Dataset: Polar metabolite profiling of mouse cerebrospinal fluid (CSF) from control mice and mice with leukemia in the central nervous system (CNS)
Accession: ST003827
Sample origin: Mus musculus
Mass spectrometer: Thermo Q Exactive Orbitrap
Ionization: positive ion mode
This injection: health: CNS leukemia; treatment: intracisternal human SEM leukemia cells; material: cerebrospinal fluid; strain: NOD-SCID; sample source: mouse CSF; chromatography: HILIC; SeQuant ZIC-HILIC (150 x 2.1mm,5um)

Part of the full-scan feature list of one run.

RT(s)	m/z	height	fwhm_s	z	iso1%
1008	89.107	4.8e5	101	-	-
1008	119.089	3.3e5	384	-	-
1009	87.092	2.2e6	352	1	6
1009	159.149	2.1e6	354	-	-
1009	141.138	1.5e6	18	-	-
1009	105.066	1.0e6	32	-	-
1009	276.195	6.3e5	325	-	-
1011	129.138	7.2e5	29	1	8
1012	135.076	2.6e6	23	1	6
1014	72.081	1.7e6	354	1	7
1014	124.087	3.9e5	161	-	-
1014	165.094	2.3e5	15	-	-
1014	250.050	2.1e5	8	-	-
1014	166.084	2.0e5	21	-	-
1016	203.223	8.3e5	21	1	10
1016	188.175	6.3e5	29	1	16
1016	405.199	2.0e5	15	-	-
1019	144.927	4.2e5	24	-	-
1019	140.971	3.2e5	14	-	-
1019	186.944	3.0e5	10	-	-
1021	202.921	2.5e5	13	-	-
1022	234.076	2.7e6	33	-	-
1022	128.943	4.8e5	11	-	-
1022	166.975	3.7e5	30	-	-
1022	180.964	3.6e5	13	-	-
1022	226.936	3.2e5	19	-	-
1022	122.076	2.8e5	14	-	-
1024	212.032	1.0e6	44	-	-
1024	226.904	4.5e5	41	-	-
1025	128.947	1.8e6	11	-	-
1025	283.957	4.8e5	16	-	-
1025	292.907	3.6e5	11	-	-
1025	334.865	2.7e5	17	-	-
1027	181.008	3.6e5	27	-	-
1027	156.948	2.8e5	13	-	-
1028	292.875	1.1e6	33	-	-
1028	209.972	6.9e5	38	-	-
1028	128.944	6.9e5	19	-	-
1028	908.745	5.8e5	29	-	-
1028	294.873	5.6e5	19	-	-
1028	438.832	5.1e5	25	-	-
1028	625.800	4.9e5	6	-	-
1028	234.901	4.7e5	19	-	-
1028	150.997	4.4e5	33	-	-
1028	243.964	3.8e5	18	-	-
1028	84.963	3.0e5	10	-	-
1028	77.642	2.4e5	8	-	-
1028	252.025	2.1e5	11	-	-
1030	824.764	1.1e6	25	-	-
1030	527.885	6.7e5	33	-	-
1030	765.740	4.9e5	29	-	-
1030	660.777	4.3e5	36	-	-
1030	688.302	3.3e5	30	-	-
1030	196.941	3.1e5	14	-	-
1030	91.697	2.4e5	43	-	-
1030	80.084	2.0e5	21	-	-
1032	674.836	1.1e6	25	-	-
1032	168.953	4.6e5	17	-	-
1032	770.811	4.3e5	21	-	-
1032	898.258	3.9e5	29	-	-
1032	941.718	3.8e5	24	-	-
1032	77.641	3.2e5	21	-	-
1032	172.980	3.0e5	16	-	-
1032	162.997	2.9e5	29	-	-
1032	955.685	2.7e5	11	-	-
1032	970.743	2.6e5	17	-	-
1032	504.849	2.3e5	16	-	-
1033	128.914	1.6e6	21	-	-
1033	234.929	1.2e6	40	-	-
1033	990.756	1.0e6	29	-	-
1033	442.900	9.1e5	35	-	-
1033	583.809	8.7e5	29	-	-
1033	823.293	7.9e5	27	2	161
1033	248.930	6.7e5	38	-	-
1033	297.921	6.4e5	40	-	-
1033	128.966	6.1e5	11	-	-
1033	236.933	5.9e5	36	-	-
1033	865.783	5.6e5	11	-	-
1033	761.293	4.8e5	11	-	-
1033	398.840	4.8e5	33	-	-
1033	514.832	4.5e5	27	-	-
1033	421.869	4.0e5	36	-	-
1033	423.879	3.9e5	25	-	-
1033	867.256	3.5e5	21	-	-
1033	655.329	3.2e5	22	-	-
1033	504.804	3.1e5	11	-	-
1033	274.786	2.8e5	35	-	-
1033	79.646	2.8e5	30	-	-
1033	80.085	2.4e5	21	-	-
1035	780.800	3.0e6	27	1	14
1035	875.774	2.6e6	29	1	13
1035	895.783	2.4e6	29	-	-
1035	749.800	2.4e6	25	1	16
1035	886.763	1.8e6	22	-	-
1035	968.775	1.6e6	32	1	20
1035	623.827	1.5e6	25	-	-
1035	937.774	1.4e6	27	-	-
1035	382.878	1.4e6	32	-	-
1035	950.737	1.4e6	29	-	-
1035	948.764	1.3e6	27	-	-
1035	751.772	1.3e6	19	-	-
1035	169.980	1.2e6	40	-	-
1035	526.831	1.2e6	30	-	-
1035	234.927	1.1e6	41	-	-
1035	302.904	1.1e6	38	-	-
1035	926.783	1.1e6	19	-	-
1035	488.842	1.1e6	25	-	-
1035	907.275	1.0e6	13	2	109
1035	862.810	9.9e5	30	-	-
1035	877.746	8.8e5	24	-	-
1035	866.723	8.4e5	22	-	-
1035	561.826	8.2e5	21	-	-
1035	812.303	7.8e5	22	-	-
1035	408.868	7.7e5	29	-	-
1035	539.846	7.7e5	27	-	-
1035	656.832	6.5e5	32	-	-
1035	464.855	6.5e5	29	-	-
1035	340.903	6.4e5	25	-	-
1035	750.302	5.6e5	13	2	66
1035	979.764	5.6e5	14	-	-
1035	168.938	5.5e5	41	-	-
1035	686.328	5.4e5	17	-	-
1035	728.320	5.4e5	32	2	74
1035	718.832	4.9e5	32	-	-
1035	918.267	4.4e5	25	-	-
1035	72.758	4.3e5	32	-	-
1035	722.777	4.2e5	16	-	-
1035	75.200	3.7e5	32	-	-
1035	938.275	3.5e5	24	-	-
1035	357.908	3.4e5	35	-	-
1035	382.904	3.3e5	13	-	-
1035	79.647	3.2e5	36	-	-
1035	86.973	2.7e5	19	-	-
1035	668.293	2.6e5	13	-	-
1035	100.752	2.6e5	21	-	-
1035	98.310	2.2e5	13	-	-
1035	235.080	2.0e5	24	-	-
1036	727.819	2.3e6	25	-	-
1036	707.809	2.3e6	25	-	-
1036	696.818	2.1e6	25	-	-
1036	718.800	1.9e6	24	-	-
1036	274.935	1.7e6	41	-	-
1036	685.827	1.7e6	27	-	-
1036	848.718	1.6e6	25	-	-
1036	128.992	1.6e6	41	-	-
1036	665.818	1.6e6	29	1	15
1036	106.971	1.5e6	33	-	-
1036	157.083	1.5e6	33	-	-
1036	910.721	1.4e6	27	-	-
1036	605.790	1.1e6	27	-	-
1036	946.791	9.8e5	29	-	-
1036	889.745	9.5e5	24	-	-
1036	104.008	8.2e5	33	-	-
1036	332.868	6.7e5	30	-	-
1036	770.310	6.6e5	25	-	-
1036	340.860	6.5e5	35	-	-
1036	919.737	6.1e5	24	-	-
1036	792.293	5.9e5	21	2	91
1036	846.746	5.7e5	27	-	-
1036	711.754	5.6e5	32	-	-
1036	677.310	5.0e5	33	-	-
1036	142.967	4.3e5	38	-	-
1036	801.311	4.3e5	25	-	-
1036	859.709	4.2e5	16	-	-
1036	275.031	3.4e5	35	-	-
1036	929.257	3.3e5	27	-	-
1036	91.421	3.2e5	24	-	-
1036	885.292	3.1e5	11	-	-
1036	72.757	3.0e5	33	-	-
1036	77.643	3.0e5	10	-	-
1036	82.089	2.8e5	32	-	-
1036	82.088	2.8e5	24	-	-
1036	766.742	2.7e5	19	-	-
1036	210.942	2.5e5	14	-	-
1038	791.792	2.7e6	24	-	-
1038	769.809	2.3e6	29	-	-
1038	128.960	2.2e6	40	-	-
1038	954.683	1.8e6	29	-	-
1038	917.765	1.7e6	27	-	-
1038	932.702	1.6e6	29	-	-
1038	729.791	1.6e6	24	-	-
1038	771.782	1.6e6	24	-	-
1038	667.792	1.4e6	25	-	-
1038	581.836	1.4e6	22	-	-
1038	835.755	1.3e6	21	-	-
1038	740.782	1.2e6	22	-	-
1038	870.701	1.2e6	25	-	-
1038	128.961	1.2e6	33	-	-
1038	793.763	1.0e6	25	-	-
1038	625.786	9.8e5	27	-	-
1038	815.746	9.4e5	19	-	-
1038	854.293	8.6e5	25	2	55
1038	601.846	7.5e5	29	-	-
1038	888.739	7.4e5	22	-	-
1038	959.755	7.4e5	27	-	-
1038	781.302	6.2e5	29	2	67
1038	845.275	6.2e5	30	-	-
1038	510.850	6.0e5	36	-	-
1038	697.319	5.4e5	32	-	-
1038	689.773	5.3e5	27	-	-
